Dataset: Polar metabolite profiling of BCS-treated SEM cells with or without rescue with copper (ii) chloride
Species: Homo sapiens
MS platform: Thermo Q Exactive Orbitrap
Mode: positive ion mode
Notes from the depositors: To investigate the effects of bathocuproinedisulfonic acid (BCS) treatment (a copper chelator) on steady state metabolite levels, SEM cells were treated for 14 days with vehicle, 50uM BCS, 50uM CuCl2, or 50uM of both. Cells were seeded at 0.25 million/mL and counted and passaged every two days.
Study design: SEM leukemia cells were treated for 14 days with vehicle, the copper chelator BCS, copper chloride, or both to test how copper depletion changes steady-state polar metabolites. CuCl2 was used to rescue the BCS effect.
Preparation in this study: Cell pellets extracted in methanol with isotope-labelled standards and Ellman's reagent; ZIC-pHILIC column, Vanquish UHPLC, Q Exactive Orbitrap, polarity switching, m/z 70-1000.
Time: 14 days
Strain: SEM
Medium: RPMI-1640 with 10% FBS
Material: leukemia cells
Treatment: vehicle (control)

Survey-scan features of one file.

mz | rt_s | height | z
676.804 | 1114 | 4.8e6 | 1
314.902 | 1114 | 4.1e6 | -
526.882 | 1114 | 3.4e6 | -
548.865 | 1114 | 3.3e6 | 1
716.824 | 1114 | 3.3e6 | 1
380.898 | 1114 | 2.9e6 | 1
212.936 | 1114 | 2.4e6 | -
800.806 | 1114 | 2.3e6 | 1
760.785 | 1114 | 1.8e6 | 1
884.787 | 1114 | 1.8e6 | -
354.894 | 1114 | 1.7e6 | -
128.960 | 1114 | 1.4e6 | -
694.841 | 1114 | 1.3e6 | 1
928.754 | 1114 | 1.3e6 | -
968.769 | 1114 | 1.2e6 | 1
742.753 | 1114 | 1.1e6 | -
674.831 | 1114 | 1.1e6 | -
605.791 | 1114 | 1.0e6 | -
698.760 | 1114 | 9.9e5 | -
833.781 | 1114 | 9.1e5 | -
758.812 | 1114 | 8.9e5 | -
895.779 | 1114 | 8.5e5 | -
508.845 | 1116 | 6.1e6 | 1
486.863 | 1116 | 5.9e6 | 1
570.844 | 1116 | 5.7e6 | 1
530.828 | 1116 | 5.3e6 | 1
464.881 | 1116 | 4.9e6 | -
636.788 | 1116 | 4.0e6 | 1
632.843 | 1116 | 3.8e6 | 1
738.807 | 1116 | 3.2e6 | 1
906.771 | 1116 | 2.5e6 | -
720.769 | 1116 | 2.4e6 | 1
420.865 | 1116 | 2.2e6 | -
804.752 | 1116 | 1.7e6 | -
581.835 | 1116 | 1.7e6 | -
769.804 | 1116 | 1.5e6 | 1
780.795 | 1116 | 1.4e6 | 1
826.734 | 1116 | 1.3e6 | 1
727.815 | 1116 | 1.3e6 | 1
601.845 | 1116 | 1.2e6 | -
541.819 | 1116 | 1.0e6 | -
466.839 | 1116 | 1.0e6 | -
519.838 | 1116 | 1.0e6 | -
718.797 | 1116 | 9.4e5 | -
561.826 | 1116 | 9.0e5 | -
358.917 | 1116 | 8.6e5 | -
990.753 | 1116 | 8.5e5 | -
128.953 | 1117 | 3.9e8 | 1
234.917 | 1117 | 1.0e8 | 1
274.910 | 1117 | 9.9e7 | 1
340.880 | 1117 | 5.0e7 | 1
380.873 | 1117 | 3.4e7 | 1
446.845 | 1117 | 2.3e7 | 1
486.837 | 1117 | 1.2e7 | 1
552.811 | 1117 | 1.1e7 | 1
252.928 | 1117 | 6.3e6 | 1
358.891 | 1117 | 5.1e6 | 1
592.827 | 1117 | 4.8e6 | -
614.805 | 1117 | 4.4e6 | 1
658.771 | 1117 | 4.1e6 | 1
592.801 | 1117 | 3.6e6 | -
698.786 | 1117 | 3.4e6 | -
822.789 | 1117 | 2.3e6 | 1
782.768 | 1117 | 1.9e6 | 1
398.883 | 1117 | 1.9e6 | -
696.814 | 1117 | 1.7e6 | 1
435.853 | 1117 | 1.5e6 | -
623.824 | 1117 | 1.4e6 | -
764.730 | 1117 | 1.4e6 | -
634.815 | 1117 | 1.3e6 | -
749.793 | 1117 | 1.2e6 | -
791.787 | 1117 | 9.5e5 | -
497.855 | 1117 | 9.2e5 | -
296.917 | 1119 | 8.0e6 | 1
643.834 | 1119 | 1.6e6 | 1
612.832 | 1119 | 1.6e6 | 1
811.797 | 1119 | 1.4e6 | -
539.847 | 1119 | 1.2e6 | -
550.838 | 1119 | 1.0e6 | -
499.827 | 1119 | 9.5e5 | -
729.789 | 1119 | 8.6e5 | -
466.855 | 1119 | 8.5e5 | -
603.818 | 1119 | 8.1e5 | -
937.773 | 1119 | 8.0e5 | -
274.935 | 1120 | 9.3e5 | -
342.885 | 1121 | 9.2e5 | -
128.949 | 1124 | 2.4e6 | -
160.901 | 1141 | 8.6e5 | -
250.891 | 1142 | 1.5e6 | 1
290.884 | 1142 | 1.3e6 | -
184.920 | 1142 | 8.1e5 | -
144.927 | 1144 | 9.5e6 | 1
149.023 | 1144 | 1.6e6 | -
266.865 | 1145 | 1.0e6 | -
160.901 | 1147 | 9.9e6 | 1
146.165 | 1148 | 3.4e6 | 1
78.956 | 1148 | 1.6e6 | -
282.839 | 1150 | 1.1e6 | -
160.901 | 1151 | 1.1e7 | 1
94.929 | 1153 | 6.9e6 | -
176.875 | 1156 | 2.0e7 | 1
298.812 | 1156 | 1.6e6 | 1
94.929 | 1159 | 8.2e6 | -
96.928 | 1159 | 1.2e6 | -
314.787 | 1160 | 1.5e6 | 1
250.051 | 1165 | 9.8e5 | 1
149.023 | 1168 | 1.7e6 | -
144.927 | 1187 | 1.5e6 | -
